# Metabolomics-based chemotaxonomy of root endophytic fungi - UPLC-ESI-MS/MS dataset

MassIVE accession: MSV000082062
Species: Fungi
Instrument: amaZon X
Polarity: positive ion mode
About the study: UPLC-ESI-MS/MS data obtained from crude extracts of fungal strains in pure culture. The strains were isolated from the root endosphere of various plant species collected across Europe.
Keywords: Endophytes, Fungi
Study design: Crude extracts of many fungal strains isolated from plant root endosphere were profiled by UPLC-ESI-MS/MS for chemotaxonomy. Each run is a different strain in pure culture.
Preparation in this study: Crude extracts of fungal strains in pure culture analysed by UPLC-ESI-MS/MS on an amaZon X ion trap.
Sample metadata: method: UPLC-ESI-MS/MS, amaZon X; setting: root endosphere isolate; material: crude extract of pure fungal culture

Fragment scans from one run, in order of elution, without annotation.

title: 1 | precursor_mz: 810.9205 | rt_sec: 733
#m/e|Rel. Int.
808.706|62
753.617|20
672.461|31
671.516|82
670.476|100
380.206|16
377.231|14
369.212|16
341.148|22
340.141|15
END

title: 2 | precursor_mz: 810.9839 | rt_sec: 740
#m/e|Rel. Int.
808.737|25
808.587|100
807.699|17
752.656|14
723.461|18
672.439|15
671.486|44
670.456|46
527.261|24
341.117|17
END

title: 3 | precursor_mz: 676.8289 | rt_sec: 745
#m/e|Rel. Int.
660.557|14
659.584|46
658.526|100
657.368|9
644.565|14
397.136|22
396.127|78
380.108|9
379.139|9
378.122|19
END

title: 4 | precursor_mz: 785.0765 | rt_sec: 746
#m/e|Rel. Int.
768.528|27
767.307|35
766.512|63
765.419|23
699.374|29
527.278|78
503.017|26
501.210|26
393.105|100
309.192|36
END

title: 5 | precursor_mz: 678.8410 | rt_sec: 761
#m/e|Rel. Int.
661.539|16
660.520|31
647.459|11
646.479|33
397.120|26
396.116|100
379.045|5
378.123|18
364.132|11
204.125|7
END

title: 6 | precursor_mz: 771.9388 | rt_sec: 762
#m/e|Rel. Int.
755.537|17
754.525|18
599.372|50
516.196|26
515.247|79
494.247|19
493.235|15
489.188|50
284.137|14
283.141|100
END

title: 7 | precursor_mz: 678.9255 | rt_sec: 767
#m/e|Rel. Int.
661.570|37
660.449|63
659.302|16
647.453|20
646.454|25
397.106|30
396.113|100
380.143|16
379.073|17
378.098|36
END

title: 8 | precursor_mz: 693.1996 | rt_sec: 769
#m/e|Rel. Int.
691.423|69
674.341|38
673.403|36
613.234|44
612.231|91
611.265|35
611.001|47
580.099|100
460.980|35
459.884|36
END

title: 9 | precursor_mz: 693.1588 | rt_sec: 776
#m/e|Rel. Int.
691.440|97
673.367|35
655.372|42
612.159|43
573.331|42
571.231|47
463.112|53
449.051|42
381.004|100
380.192|49
END

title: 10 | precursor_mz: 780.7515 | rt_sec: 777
#m/e|Rel. Int.
775.559|24
763.461|39
762.503|100
761.509|28
760.561|33
611.314|20
610.286|60
581.233|22
580.273|45
552.194|17
END

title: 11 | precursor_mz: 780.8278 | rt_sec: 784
#m/e|Rel. Int.
763.477|15
762.507|24
761.526|14
638.306|5
637.290|38
636.303|100
610.299|11
597.309|4
596.277|10
383.944|7
END

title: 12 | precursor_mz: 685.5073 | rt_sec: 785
#m/e|Rel. Int.
683.372|3
668.667|11
667.640|47
666.618|100
649.631|3
648.610|6
630.582|2
347.026|2
282.138|3
END

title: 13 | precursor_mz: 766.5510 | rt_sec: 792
#m/e|Rel. Int.
749.551|44
748.559|100
732.456|10
604.411|32
586.343|15
542.213|16
524.257|7
515.176|9
514.176|46
481.126|10
END

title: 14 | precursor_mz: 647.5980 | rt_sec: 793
#m/e|Rel. Int.
645.416|11
592.304|17
591.308|51
442.121|32
441.087|100
385.034|38
347.022|22
328.982|18
290.979|20
234.921|18
END

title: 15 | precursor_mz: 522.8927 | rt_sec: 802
#m/e|Rel. Int.
299.204|24
298.212|89
271.237|10
270.196|100
268.137|3
END

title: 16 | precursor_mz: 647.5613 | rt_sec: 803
#m/e|Rel. Int.
592.287|26
591.276|41
535.246|15
442.044|28
441.071|100
385.004|24
346.978|28
330.031|16
328.976|18
234.925|16
END

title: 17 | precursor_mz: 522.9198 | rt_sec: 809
#m/e|Rel. Int.
507.131|9
461.209|4
451.022|5
430.366|6
408.116|6
383.178|10
299.245|16
298.139|100
271.241|12
270.149|34
END

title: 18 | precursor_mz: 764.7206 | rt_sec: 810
#m/e|Rel. Int.
747.532|41
746.428|92
602.385|100
584.378|76
540.150|44
513.195|44
512.192|98
482.253|33
479.191|66
317.098|54
END

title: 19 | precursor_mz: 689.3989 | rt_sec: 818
#m/e|Rel. Int.
687.393|85
671.440|25
643.364|24
608.318|35
607.523|25
607.214|26
604.397|29
563.266|23
507.209|100
487.151|23
END

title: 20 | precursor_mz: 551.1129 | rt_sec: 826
#m/e|Rel. Int.
534.122|3
505.154|3
479.124|13
478.840|2
325.086|4
299.200|15
298.205|100
296.127|9
295.048|4
260.147|2
END

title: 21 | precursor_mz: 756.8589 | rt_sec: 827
#m/e|Rel. Int.
594.901|2
498.148|3
497.222|13
496.189|47
480.152|4
479.179|25
478.179|100
391.079|2
237.032|3
236.021|9
END

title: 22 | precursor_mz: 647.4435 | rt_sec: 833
#m/e|Rel. Int.
645.389|100
613.476|5
610.241|5
607.178|4
565.230|5
519.147|4
513.163|12
423.059|5
419.029|11
333.073|5
END

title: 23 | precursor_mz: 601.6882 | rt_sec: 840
#m/e|Rel. Int.
584.534|7
583.456|48
582.395|100
565.557|7
557.339|9
513.365|7
412.216|7
407.900|8
352.991|6
300.209|8
END

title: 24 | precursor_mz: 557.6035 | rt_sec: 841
#m/e|Rel. Int.
541.266|85
540.094|100
538.188|53
527.334|61
501.084|55
500.303|48
311.147|54
301.007|90
297.178|44
283.178|56
END

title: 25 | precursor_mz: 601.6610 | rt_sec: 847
#m/e|Rel. Int.
584.411|18
583.469|59
582.430|100
546.218|8
542.358|13
532.215|7
521.379|7
520.241|7
344.959|8
303.866|9
END

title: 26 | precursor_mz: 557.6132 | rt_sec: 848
#m/e|Rel. Int.
541.367|28
475.084|47
472.865|33
402.100|40
372.272|72
360.959|47
327.084|48
313.147|33
283.975|28
276.933|100
END

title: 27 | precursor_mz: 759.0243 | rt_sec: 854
#m/e|Rel. Int.
499.227|18
498.231|47
497.237|12
496.208|49
482.175|4
481.209|30
480.222|100
479.253|27
478.261|96
236.043|6
END

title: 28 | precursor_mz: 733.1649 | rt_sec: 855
#m/e|Rel. Int.
731.526|100
715.331|21
496.150|24
480.143|42
478.133|66
472.194|33
470.135|28
455.103|61
454.162|86
452.169|48
END

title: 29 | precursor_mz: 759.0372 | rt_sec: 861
#m/e|Rel. Int.
757.519|17
575.255|8
499.256|14
498.217|42
497.186|13
496.211|44
481.162|28
480.198|100
479.189|23
478.217|92
END

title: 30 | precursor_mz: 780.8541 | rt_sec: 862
#m/e|Rel. Int.
763.560|9
762.642|7
722.459|8
721.377|6
707.540|4
700.433|7
695.520|14
694.491|49
693.447|100
677.458|4
END
